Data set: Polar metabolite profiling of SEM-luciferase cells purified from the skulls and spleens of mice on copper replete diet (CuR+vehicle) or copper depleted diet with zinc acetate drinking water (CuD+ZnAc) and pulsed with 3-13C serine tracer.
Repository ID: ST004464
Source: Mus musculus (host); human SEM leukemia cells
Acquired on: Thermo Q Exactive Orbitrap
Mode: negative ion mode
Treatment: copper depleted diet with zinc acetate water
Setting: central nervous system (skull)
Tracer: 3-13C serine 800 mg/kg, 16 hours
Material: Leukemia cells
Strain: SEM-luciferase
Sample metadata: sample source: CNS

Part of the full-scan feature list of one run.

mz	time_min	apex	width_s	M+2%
135.030	9.22	9.0e6	17	-
87.009	9.26	3.3e7	6	-
96.970	9.28	6.4e6	25	-
323.029	9.29	3.7e7	14	2
277.944	9.31	3.0e7	16	-
515.057	9.31	6.0e6	14	7
313.045	9.33	5.8e6	14	-
426.023	9.35	1.5e8	14	5
101.025	9.35	1.8e7	10	-
99.009	9.35	1.4e7	15	-
130.023	9.35	8.3e6	11	-
117.019	9.37	3.7e7	14	1
427.055	9.37	2.8e7	14	-
346.057	9.37	2.3e7	15	4
134.047	9.37	8.9e6	21	-
290.968	9.37	4.7e6	13	-
191.020	9.39	1.9e8	25	2
147.030	9.39	1.9e8	24	1
87.009	9.39	5.2e7	8	-
209.031	9.39	3.7e7	22	-
383.048	9.39	2.4e7	21	3
165.041	9.39	1.6e7	26	-
408.048	9.39	1.5e7	17	-
85.030	9.39	1.1e7	17	-
83.014	9.39	5.0e6	26	-
89.025	9.39	4.5e6	42	-
606.076	9.41	9.2e7	15	6
391.034	9.41	4.8e7	20	3
302.534	9.41	3.7e7	15	-
401.059	9.41	1.9e7	18	6
390.037	9.41	1.3e7	18	-
409.044	9.43	6.1e7	17	3
111.009	9.45	2.9e7	28	-
419.069	9.45	8.8e6	16	-
129.020	9.47	1.6e8	25	-
341.074	9.47	5.8e6	33	-
99.009	9.49	1.5e7	11	-
127.004	9.49	8.3e6	55	-
94.981	9.51	1.1e7	8	-
613.143	9.51	4.2e6	14	-
99.009	9.52	1.1e7	8	-
78.959	9.56	2.0e7	6	-
105.019	9.60	7.8e6	7	-
347.041	9.62	5.2e7	14	5
704.093	9.62	5.3e6	10	6
845.114	9.62	4.3e6	9	-
281.031	9.64	1.0e8	13	2
488.060	9.64	1.4e7	11	6
173.017	9.64	6.6e6	11	-
422.051	9.64	5.9e6	10	-
140.012	9.66	3.5e8	17	1
78.959	9.66	2.3e7	7	-
145.014	9.66	1.9e7	30	2
106.996	9.66	1.3e7	8	-
303.014	9.66	6.4e6	14	-
163.025	9.72	2.2e7	15	1
207.015	9.72	1.8e7	17	-
105.019	9.72	1.2e7	15	-
75.009	9.72	1.2e7	14	-
96.970	9.73	4.8e7	5	-
128.036	9.77	2.4e7	16	-
219.979	9.77	6.2e6	23	-
237.989	9.79	4.1e7	13	2
78.959	9.79	2.2e7	7	-
407.029	9.79	2.1e7	10	2
425.039	9.79	6.4e6	11	3
406.032	9.79	4.9e6	13	-
445.018	9.79	4.4e6	9	-
96.970	9.81	1.2e8	5	-
423.024	9.81	1.1e7	13	-
245.972	9.83	7.4e6	14	4
78.959	9.85	2.4e7	6	-
94.981	9.85	1.0e7	8	-
96.970	9.87	1.3e8	15	-
153.997	9.87	6.2e7	25	-
194.947	9.87	4.1e7	14	-
176.936	9.87	3.6e7	14	-
292.924	9.87	6.6e6	12	-
322.045	9.93	1.0e7	14	-
216.929	9.93	4.2e6	17	-
333.060	9.95	1.2e7	13	3
128.036	10.02	2.2e7	10	-
94.981	10.02	9.8e6	7	-
111.009	10.02	8.6e6	3	-
179.056	10.04	5.3e7	16	1
115.004	10.06	3.3e7	15	1
349.023	10.06	1.3e7	23	-
333.028	10.06	9.2e6	15	3
133.014	10.08	3.2e8	15	1
275.022	10.08	4.5e7	9	1
274.026	10.08	1.0e7	10	-
351.039	10.08	5.6e6	14	-
317.033	10.08	5.2e6	15	-
325.185	10.12	1.6e7	5	4
173.009	10.12	1.4e7	17	4
311.169	10.12	1.4e7	5	4
339.201	10.12	9.2e6	5	-
255.233	10.12	5.0e6	53	-
445.054	10.18	5.1e7	13	3
173.009	10.18	1.5e7	13	4
111.009	10.18	1.1e7	18	-
168.991	10.21	6.7e6	13	-
128.036	10.25	2.1e7	9	-
136.033	10.29	5.1e6	6	-
128.036	10.31	2.0e7	14	-
106.996	10.31	1.6e7	39	-
425.028	10.39	4.8e6	14	-
135.030	10.41	2.2e8	20	1
207.015	10.41	4.8e7	18	2
111.009	10.43	5.4e6	20	-
423.024	10.45	1.4e8	14	-
422.027	10.45	3.6e7	14	-
94.981	10.45	1.2e7	42	-
565.050	10.46	5.0e7	14	6
129.020	10.48	1.1e7	9	-
282.021	10.48	1.1e7	14	-
261.949	10.58	8.1e6	17	9
625.938	10.58	5.3e6	15	-
284.979	10.60	7.0e6	16	-
263.476	10.62	8.0e7	14	-
264.475	10.62	1.0e7	14	-
392.905	10.62	6.9e6	14	13
78.959	10.62	6.0e6	18	-
426.023	10.64	2.6e7	15	5
362.052	10.64	1.3e7	15	4
516.974	10.64	7.9e6	12	-
528.460	10.64	6.5e6	10	-
505.990	10.66	7.3e7	14	5
527.959	10.66	6.8e7	15	14
402.996	10.66	4.2e7	14	3
363.039	10.66	1.4e7	15	3
96.970	10.66	1.3e7	20	-
134.048	10.66	1.1e7	22	3
132.030	10.66	6.6e6	6	-
241.012	10.66	6.0e6	13	-
133.015	10.66	4.7e6	15	-
323.029	10.66	4.1e6	14	-
545.969	10.68	4.2e6	15	-
132.030	10.71	7.5e6	9	-
128.036	10.73	1.8e7	47	-
175.036	10.73	6.7e6	10	-
140.012	10.91	6.4e6	10	-
118.999	10.95	1.3e7	14	-
96.970	10.96	9.5e6	24	-
184.986	11.02	6.8e6	16	-
94.981	11.06	1.1e7	9	-
140.012	11.06	5.0e6	15	-
402.012	11.08	1.2e7	14	3
101.025	11.14	4.3e6	168	-
198.004	11.18	1.9e7	53	-
267.036	11.18	6.2e6	15	-
88.988	11.24	3.8e7	5	-
165.041	11.25	2.5e7	16	1
209.031	11.25	1.4e7	15	-
307.012	11.33	6.4e6	12	3
220.940	11.35	1.0e7	10	4
88.988	11.37	1.1e8	14	1
96.970	11.41	5.5e6	22	-
128.036	11.43	1.4e7	20	-
611.148	11.49	5.0e6	13	10
409.044	11.56	7.2e6	19	5
96.960	11.58	1.6e7	13	-
123.009	11.58	4.9e6	6	-
216.015	11.64	1.5e7	16	2
135.030	11.64	5.8e6	12	-
154.015	11.66	4.3e7	16	1
123.009	11.66	7.5e6	10	-
111.009	11.66	6.3e6	5	-
124.017	11.66	5.8e6	15	-
125.025	11.66	5.0e6	14	-
391.034	11.70	5.3e6	29	-
96.970	11.72	4.9e6	100	-
191.020	11.78	1.9e8	17	1
442.018	11.78	1.5e7	15	5
111.009	11.78	1.2e7	9	1
212.990	11.78	6.7e6	15	4
294.994	11.78	4.8e6	17	-
482.962	11.80	2.4e7	14	4
504.931	11.80	2.3e7	14	13
251.962	11.80	2.0e7	13	-
128.036	11.81	1.3e7	20	-
402.996	11.83	5.9e6	14	5
110.991	11.85	7.1e6	15	-
363.036	11.89	6.1e6	12	-
197.996	11.89	4.2e6	21	-
338.990	11.91	1.1e7	21	-
110.991	11.93	1.2e7	5	-
198.004	11.95	6.0e6	9	-
135.030	11.97	5.6e6	29	-
122.991	11.99	9.0e6	10	-
197.987	12.01	1.1e9	21	5
153.997	12.03	5.0e8	20	5
106.996	12.03	1.3e8	19	5
123.999	12.03	7.4e7	19	5
213.982	12.03	5.4e7	21	5
110.991	12.03	1.6e7	9	-
152.989	12.03	1.3e7	17	-
136.994	12.03	7.7e6	19	-
138.986	12.03	4.9e6	19	-
169.992	12.03	4.3e6	37	-
